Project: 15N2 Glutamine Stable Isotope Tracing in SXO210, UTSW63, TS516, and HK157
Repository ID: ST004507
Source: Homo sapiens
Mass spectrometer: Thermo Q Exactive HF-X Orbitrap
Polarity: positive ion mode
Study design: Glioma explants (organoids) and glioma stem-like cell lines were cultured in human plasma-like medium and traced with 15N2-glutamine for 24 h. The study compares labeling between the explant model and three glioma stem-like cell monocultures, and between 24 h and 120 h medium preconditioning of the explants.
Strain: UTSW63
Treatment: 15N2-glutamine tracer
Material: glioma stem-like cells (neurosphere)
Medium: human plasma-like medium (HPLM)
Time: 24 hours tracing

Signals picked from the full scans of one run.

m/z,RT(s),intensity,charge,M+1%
89.071,839,2.1e6,-,-
122.081,847,8.2e6,1,2
89.071,848,2.3e6,-,-
445.118,851,1.8e6,-,-
171.148,853,5.3e5,-,-
462.145,855,1.3e6,1,30
162.034,859,7.7e5,-,-
204.044,860,2.4e6,1,6
122.081,863,8.1e6,-,-
89.071,863,2.2e6,-,-
186.034,865,4.2e6,-,-
118.086,866,2.5e6,-,-
122.081,903,5.0e5,-,-
81.070,908,8.1e5,-,-
81.045,908,5.7e5,1,7
81.044,910,8.3e5,1,5
84.081,910,5.8e5,-,-
149.044,915,5.4e5,1,4
137.132,916,1.1e6,-,-
114.073,917,8.1e5,1,3
122.081,924,7.9e5,-,-
355.069,928,4.4e6,-,-
239.094,928,3.6e6,-,-
81.070,928,1.9e6,-,-
209.011,928,6.3e5,-,-
357.065,928,5.8e5,1,13
221.084,929,2.1e7,1,3
371.100,929,1.2e7,1,20
222.083,929,2.1e6,1,4
207.032,929,2.0e6,1,3
137.132,929,1.7e6,-,-
311.133,929,1.5e6,1,5
296.101,929,1.1e6,-,-
328.160,929,6.1e5,-,-
139.111,929,5.9e5,-,-
119.081,929,5.8e5,-,-
225.042,930,2.9e6,1,3
149.044,930,1.0e6,1,5
295.103,931,1.1e7,1,3
402.178,931,5.3e6,1,21
369.121,931,4.6e6,1,20
223.063,931,1.5e6,1,5
281.050,931,1.4e6,1,3
114.073,931,8.5e5,1,5
74.060,931,6.9e5,-,-
356.068,931,6.1e5,-,-
385.152,932,3.2e6,1,19
248.058,932,8.8e5,-,-
162.033,933,7.2e5,-,-
445.118,935,5.1e6,1,27
462.145,935,3.8e6,1,28
186.034,935,2.2e6,-,-
122.081,935,2.2e6,1,2
212.094,935,2.0e6,1,6
219.026,935,6.9e5,-,-
144.023,935,6.1e5,-,-
204.044,935,6.0e5,1,7
89.071,935,5.4e5,-,-
